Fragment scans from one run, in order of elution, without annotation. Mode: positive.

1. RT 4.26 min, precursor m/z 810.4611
360.192 999
361.195 141
459.260 114
213.117 99
215.139 99
511.738 67
230.111 65
308.203 63
226.117 62
383.219 60
644.026 59
263.139 59
341.227 59
786.350 55

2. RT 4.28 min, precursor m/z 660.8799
344.183 999
227.100 449
395.266 257
345.181 241
296.201 226
583.331 203
197.131 188
199.105 125
229.117 122
584.324 118
229.159 114
326.172 114
230.113 104
245.115 99

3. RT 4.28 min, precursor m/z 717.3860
245.114 999
508.276 259
583.320 253
409.209 195
607.348 141
584.323 99
509.280 68
246.119 67
344.183 67
381.212 66
480.279 65
455.254 59
410.212 58
342.181 55

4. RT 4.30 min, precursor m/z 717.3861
245.113 999
508.277 412
583.324 407
409.207 255
607.342 200
584.323 139
509.276 116
246.113 112
480.281 87
381.216 83
608.342 76
410.208 70
455.267 66
169.133 65

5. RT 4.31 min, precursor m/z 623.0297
623.032 999
540.006 961
477.988 393
558.015 339
393.969 221
475.992 195
455.989 165
415.971 148
541.008 141
413.977 138
331.955 89
351.959 85
457.982 72
289.942 63

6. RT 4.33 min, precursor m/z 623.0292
623.032 999
540.006 977
477.989 472
558.017 320
455.987 210
475.993 200
393.970 178
413.977 136
415.973 105
331.954 79
541.009 72
353.956 66
457.985 64
289.943 61

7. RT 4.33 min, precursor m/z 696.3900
245.113 999
200.140 298
583.323 266
228.133 198
246.116 92
584.336 74
343.194 56
455.265 54
197.133 52
555.320 50
373.190 49
639.351 49
247.116 48
342.188 47

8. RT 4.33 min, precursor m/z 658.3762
245.113 999
583.327 310
229.155 174
344.191 152
455.269 146
246.116 121
211.146 109
209.091 101
343.183 90
342.176 78
298.190 69
585.341 67
345.186 66
339.210 65

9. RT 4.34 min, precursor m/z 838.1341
245.114 999
246.119 205
653.362 156
583.321 142
654.362 96
455.267 74
229.156 59
373.170 59
584.324 54
774.833 48
827.441 45
344.184 44
230.160 40
357.194 38

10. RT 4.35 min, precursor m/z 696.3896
245.113 999
200.140 376
583.328 204
228.135 150
584.328 125
246.116 104
342.185 63
455.271 55
201.139 45
638.352 44
343.183 43
201.123 42
230.118 42
373.182 36

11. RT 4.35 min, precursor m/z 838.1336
245.113 999
583.324 237
653.357 164
246.117 117
654.364 69
827.426 51
373.168 40
584.332 39
639.346 37
242.147 31
453.242 30
356.145 28
635.356 27
342.182 25

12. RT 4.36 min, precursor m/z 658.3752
245.113 999
583.323 270
227.102 239
229.152 213
344.180 208
342.184 169
296.203 122
199.110 103
584.325 84
247.126 81
455.265 79
199.146 79
332.179 72
197.127 67

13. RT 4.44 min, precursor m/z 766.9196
344.181 999
508.275 757
607.346 644
583.324 300
409.210 293
509.281 252
608.347 195
480.283 175
584.332 153
345.183 135
227.100 99
455.268 87
609.346 83
579.345 79

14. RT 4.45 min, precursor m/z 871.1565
344.183 999
653.368 260
345.182 232
583.333 232
472.233 124
227.098 109
654.367 96
245.119 86
655.370 83
215.137 81
473.247 81
522.268 79
229.151 74
426.230 69

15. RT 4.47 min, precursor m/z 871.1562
344.181 999
583.319 266
653.359 263
227.103 196
654.365 140
472.232 135
345.185 116
245.111 93
453.244 91
228.113 76
455.262 75
473.250 71
635.356 68
584.329 68

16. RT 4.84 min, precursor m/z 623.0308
540.006 999
623.031 917
477.989 367
558.017 301
475.994 248
393.971 222
415.973 168
413.978 155
455.984 153
331.954 131
541.008 124
351.961 64
395.966 59
457.983 50

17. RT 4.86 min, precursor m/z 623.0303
623.032 999
540.006 998
477.989 465
558.016 299
393.971 215
475.994 203
455.988 172
413.980 139
415.973 136
331.956 127
541.009 113
289.946 74
351.960 67
353.954 58

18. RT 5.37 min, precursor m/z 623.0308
623.032 999
540.006 936
477.989 370
558.017 366
393.970 211
455.988 190
475.995 162
413.977 138
415.974 120
541.011 97
351.959 88
457.979 85
331.952 71
287.949 52

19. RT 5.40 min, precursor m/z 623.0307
623.031 999
540.008 987
477.990 516
558.018 370
393.972 231
475.996 231
455.987 217
415.972 161
413.977 161
541.008 129
331.956 110
351.959 86
353.956 63
289.943 58

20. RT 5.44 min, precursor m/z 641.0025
602.017 999
641.004 828
560.402 650
409.843 544

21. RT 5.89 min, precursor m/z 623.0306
540.006 999
623.030 870
477.991 393
558.015 317
475.993 191
393.971 187
455.988 158
415.972 133
413.976 133
331.953 127
541.011 103
351.959 92
333.949 55
289.943 55

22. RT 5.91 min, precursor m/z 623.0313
540.007 999
623.031 823
477.990 442
558.016 294
393.969 222
475.996 197
455.988 154
541.012 126
413.975 117
415.972 111
331.956 89
457.982 79
289.945 66
351.960 63

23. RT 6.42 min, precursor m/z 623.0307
540.006 999
623.031 983
477.989 402
558.016 397
475.993 274
393.970 209
455.988 207
415.974 176
413.981 156
331.954 141
541.009 112
287.949 86
395.971 76
289.946 70

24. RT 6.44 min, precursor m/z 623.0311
540.005 999
623.030 897
477.989 483
558.017 324
475.994 214
393.971 211
455.988 189
415.973 160
413.976 135
541.010 130
331.953 107
351.956 85
457.984 75
478.993 66

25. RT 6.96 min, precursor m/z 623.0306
623.031 999
540.007 939
477.990 401
558.016 333
393.970 201
475.994 176
455.987 172
541.006 157
413.977 134
415.972 131
457.983 103
331.955 101
351.961 82
395.966 64

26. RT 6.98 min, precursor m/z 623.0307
540.006 999
623.032 941
477.991 391
558.016 371
475.994 244
455.989 222
393.970 196
413.980 139
415.971 116
541.005 116
331.953 98
351.963 93
457.981 89
289.943 76

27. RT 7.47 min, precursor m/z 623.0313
540.005 999
623.032 905
477.989 447
558.017 323
393.971 264
455.988 222
475.995 202
415.972 198
541.008 125
413.977 117
331.956 85
289.944 57
395.966 56
457.984 47

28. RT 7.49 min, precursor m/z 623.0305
540.006 999
623.031 944
477.989 509
558.015 354
393.974 247
455.986 222
413.978 195
475.996 176
415.974 127
541.012 119
331.955 89
411.981 72
351.956 72
559.024 61

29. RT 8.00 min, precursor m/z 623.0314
623.033 999
540.005 988
477.987 412
558.017 360
393.969 241
415.971 201
475.990 194
455.989 181
413.977 160
541.010 135
331.953 126
351.958 114
289.941 87
457.984 82

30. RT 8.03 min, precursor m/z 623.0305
623.033 999
540.007 853
477.990 361
558.017 327
475.993 250
393.970 245
455.990 194
415.972 123
351.960 122
331.953 120
413.977 117
541.011 107
457.978 64
269.937 60

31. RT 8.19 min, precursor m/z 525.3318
525.333 999
283.261 906
284.270 152
404.175 45
80.948 42
260.148 41
353.276 40
135.108 36
89.058 35
170.991 35
190.969 34
192.056 34
301.201 34
387.012 33

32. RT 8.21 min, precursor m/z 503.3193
503.321 999
283.262 962
284.264 409
133.086 141
109.103 45
97.099 45
296.998 44
119.998 42
465.142 41
130.037 39
283.221 38
336.271 36

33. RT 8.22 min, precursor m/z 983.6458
983.652 999
283.262 75

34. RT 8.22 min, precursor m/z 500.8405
283.263 999
284.266 165
133.084 138
109.101 68
498.305 63
406.066 56
177.111 50
285.273 45
286.189 41
435.222 41
317.174 40

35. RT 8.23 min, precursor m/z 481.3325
283.262 999
284.268 193
85.064 94
133.081 50
392.827 50
353.261 49

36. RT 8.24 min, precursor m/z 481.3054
283.263 999
481.303 369
284.268 184
133.090 79
102.067 51
97.101 47
200.014 46
154.041 43
371.147 38
417.088 36

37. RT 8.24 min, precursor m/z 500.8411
283.262 999
177.113 174
284.264 136
285.273 118
133.082 112
377.213 93
149.059 69
421.243 62
379.241 59
100.114 56
81.067 55
282.058 54

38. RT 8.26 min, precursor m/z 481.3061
481.307 999
283.263 813
284.269 114
133.084 64
285.278 33
123.119 26
177.110 23
87.045 22
111.118 18
95.089 17
81.066 17
185.080 16

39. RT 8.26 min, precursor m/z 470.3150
283.265 999
284.270 172
89.063 103
177.116 76
333.192 75
133.088 74
111.120 63
285.277 51
309.928 45
95.089 45

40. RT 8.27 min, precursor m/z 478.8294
283.264 999
284.266 218
364.174 98
133.086 82
177.111 73
308.118 65
96.093 57
131.070 48
109.106 44
353.282 44
196.081 44

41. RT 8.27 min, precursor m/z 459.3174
283.263 999
284.268 135
457.348 87
89.062 62
133.083 58
240.238 48
177.124 47
221.218 45

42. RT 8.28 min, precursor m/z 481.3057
481.307 999
283.263 816
133.087 85
89.061 66
284.263 58
177.114 46
457.278 30
102.066 28
262.127 26
292.854 25
336.086 24
138.138 22
239.243 20

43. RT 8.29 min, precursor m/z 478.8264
283.263 999
284.266 113
109.100 43
363.167 40
223.146 38
339.284 38
175.099 37
364.172 35
377.206 34
133.085 34
323.906 34
283.177 32
301.801 31
377.242 31

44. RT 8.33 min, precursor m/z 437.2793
283.262 999
284.262 271
91.075 80
95.089 80
89.064 73
81.068 69
98.985 65
137.136 65
133.086 63
285.263 61

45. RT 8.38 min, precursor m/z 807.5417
807.544 999
283.264 8

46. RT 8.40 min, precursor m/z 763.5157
763.517 999
284.267 6

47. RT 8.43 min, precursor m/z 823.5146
823.520 999
763.512 529
764.513 200
765.518 62
821.528 37
179.033 36
821.471 35

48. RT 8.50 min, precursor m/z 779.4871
719.491 999
720.494 300
779.495 272
283.262 67
721.495 53
174.011 36
478.158 35
777.339 34

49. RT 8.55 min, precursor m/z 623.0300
283.263 999
623.032 917
540.007 756
477.991 303
558.013 231
475.992 141
393.976 125
455.991 102
541.007 96
413.976 78
415.977 73
351.962 58
373.967 53
559.018 48

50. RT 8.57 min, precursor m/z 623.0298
283.263 999
623.030 614
540.006 591
477.989 297
558.018 203
455.987 134
475.995 120
415.975 112
393.974 103
541.002 86
331.956 58
351.959 49
413.973 48
494.007 48

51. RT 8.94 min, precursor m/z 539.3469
539.347 999
311.293 493
312.300 185
283.262 91
282.280 58
299.298 52
221.148 48
397.232 46
123.114 38
135.114 38
208.128 35

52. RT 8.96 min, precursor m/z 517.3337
517.334 999
311.294 499
312.295 91
176.066 64
381.296 58
382.304 50
117.091 42
90.979 37
514.376 37
216.100 34
164.912 31
95.090 28
146.030 28
232.128 27

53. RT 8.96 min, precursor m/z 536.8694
311.295 999
535.323 123
312.291 101
185.012 84
440.761 80
235.108 70
393.300 69

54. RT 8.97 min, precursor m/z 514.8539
311.294 999
312.305 314
133.087 162
176.066 159
95.087 89
307.326 81
166.086 77
233.134 75
313.311 75
459.220 73
151.071 69
221.134 69

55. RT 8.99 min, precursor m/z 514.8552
311.293 999
312.300 303
213.079 173
133.092 158
381.299 158
313.305 77
283.173 76
125.136 72
420.853 72
128.952 71

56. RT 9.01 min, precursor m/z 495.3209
495.323 999
311.296 623
312.297 63
135.118 31
381.294 31
341.302 30
327.208 28
177.118 27
353.248 26
259.240 25
296.047 24
493.250 24
186.948 23
289.908 23

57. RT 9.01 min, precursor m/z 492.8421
311.296 999
312.294 202
297.284 184
95.085 129
134.091 129
190.920 109
184.889 107
193.119 106
133.090 102

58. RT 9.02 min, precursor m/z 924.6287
924.633 999
922.009 124
312.305 66
313.287 51
339.254 51
476.412 41

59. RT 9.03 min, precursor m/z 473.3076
311.294 999
473.309 420
146.024 175
133.089 154
312.294 83
127.143 74
428.479 74
177.113 68
180.089 66
146.005 65
211.051 59
428.308 57

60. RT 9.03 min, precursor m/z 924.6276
924.632 999
922.026 24

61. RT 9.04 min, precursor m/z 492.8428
311.292 999
312.298 231
176.061 126
97.100 97
90.975 94
232.948 91
107.090 83
131.070 83
133.082 72

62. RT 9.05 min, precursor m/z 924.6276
924.632 999
922.012 13

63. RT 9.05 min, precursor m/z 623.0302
623.034 999
540.004 608
477.989 276
558.016 188
475.993 186
393.970 143
413.974 111
455.984 101
541.012 95
331.956 85
395.968 73
351.963 70
415.974 62
478.991 62

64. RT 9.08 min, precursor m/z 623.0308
623.031 999
540.004 744
477.990 317
558.017 278
475.996 228
393.969 175
455.988 151
413.979 98
331.957 82
541.013 77
415.971 75
457.986 67
395.963 61
287.947 58

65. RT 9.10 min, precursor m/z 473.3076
473.307 999
311.293 134
470.359 48
312.302 41
462.171 40

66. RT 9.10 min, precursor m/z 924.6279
923.627 999
924.631 533
924.510 5

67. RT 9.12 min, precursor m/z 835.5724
835.574 999

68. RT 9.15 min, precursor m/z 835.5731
835.575 999
311.295 7

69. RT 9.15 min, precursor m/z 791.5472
791.548 999

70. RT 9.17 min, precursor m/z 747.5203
747.522 999
312.295 6

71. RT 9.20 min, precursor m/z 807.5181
747.521 999
807.522 642
748.528 353
749.533 184
747.452 57
323.159 52
140.067 47
672.145 43

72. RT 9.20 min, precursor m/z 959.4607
791.547 999
792.554 445
793.566 182
306.958 55
653.445 55
131.084 49

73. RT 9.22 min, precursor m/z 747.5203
747.523 999

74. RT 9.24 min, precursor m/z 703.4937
703.496 999

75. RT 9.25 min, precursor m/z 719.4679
719.471 999
659.472 98
660.465 80
103.117 51
311.293 50
297.144 49
388.233 42
578.526 42
577.525 40
244.169 39
293.156 37
465.256 35

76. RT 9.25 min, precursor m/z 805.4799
747.521 999
748.526 307
749.526 142
685.488 71
190.926 52
748.461 47

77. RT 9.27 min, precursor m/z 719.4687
719.474 999
659.472 379
660.470 335
661.480 61
577.509 55
272.994 53
109.100 48
389.241 47
717.477 46
352.821 40
313.273 38

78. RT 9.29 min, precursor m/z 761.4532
703.500 999
704.495 401
705.516 182
216.067 70
191.092 68
122.095 58
404.780 55
302.073 54

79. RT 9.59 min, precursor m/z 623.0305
623.033 999
540.006 776
477.991 418
558.013 288
393.970 192
455.988 172
415.975 140
475.995 137
541.013 119
413.979 117
351.959 112
331.954 90
457.984 76
395.967 71

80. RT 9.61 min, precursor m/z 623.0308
540.007 999
623.031 904
477.990 394
558.015 344
393.972 222
475.993 220
455.988 204
415.973 137
541.010 126
413.977 123
351.959 87
331.955 85
289.944 82
457.979 61

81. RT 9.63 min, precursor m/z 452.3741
413.268 999
301.145 304
414.268 200
136.111 109
228.121 89
168.098 74
189.019 66
433.181 43
139.119 40
200.129 40
107.967 38
362.329 35
210.107 33

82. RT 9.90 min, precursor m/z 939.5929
939.600 999
471.239 46

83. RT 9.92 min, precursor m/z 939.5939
939.599 999
775.539 44
683.991 32
155.094 30
353.796 30
148.107 29

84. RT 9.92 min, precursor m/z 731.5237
731.526 999
195.008 61
158.119 52
155.008 48
207.913 45
558.347 45
421.226 44

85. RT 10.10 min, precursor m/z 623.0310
540.006 999
623.032 946
477.990 355
558.016 333
393.972 225
475.994 212
455.986 165
413.976 151
415.974 125
541.007 108
351.960 105
331.955 85
353.956 62
457.986 57

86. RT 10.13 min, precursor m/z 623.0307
540.007 999
623.034 904
477.991 406
558.018 338
393.972 207
475.994 194
455.989 189
541.010 154
415.975 151
413.980 117
331.954 93
351.961 74
457.984 61
353.953 53

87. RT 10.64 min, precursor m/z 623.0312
623.032 999
540.006 876
558.014 296
477.991 280
455.989 210
475.992 191
393.972 179
541.010 142
415.970 125
413.980 121
351.962 64
331.954 64
457.984 63
395.969 56

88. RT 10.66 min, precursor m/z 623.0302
623.033 999
540.006 881
477.988 373
558.016 298
475.994 208
393.973 188
455.987 164
413.976 129
541.010 120
415.971 120
331.950 87
351.961 83
457.985 76
478.984 55

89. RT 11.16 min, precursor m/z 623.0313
540.006 999
623.033 894
477.990 369
558.017 336
455.988 195
475.998 176
413.975 167
393.969 166
331.955 102
541.007 101
415.971 101
289.947 72
351.960 67
478.991 54

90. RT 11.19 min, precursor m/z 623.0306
540.006 999
623.034 934
477.990 457
558.018 305
455.988 246
393.970 219
475.994 206
413.975 120
415.975 106
541.011 103
457.985 103
331.953 100
353.957 87
125.992 77

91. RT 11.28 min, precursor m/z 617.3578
615.582 999
336.124 474
219.176 380
353.131 166
338.110 150
220.175 134
241.140 99
319.062 95
356.143 92
615.427 90

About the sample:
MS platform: maXis
Setting: bioreactor
Time: 0 h
Dataset: Bile Acid Bioreactor Samples
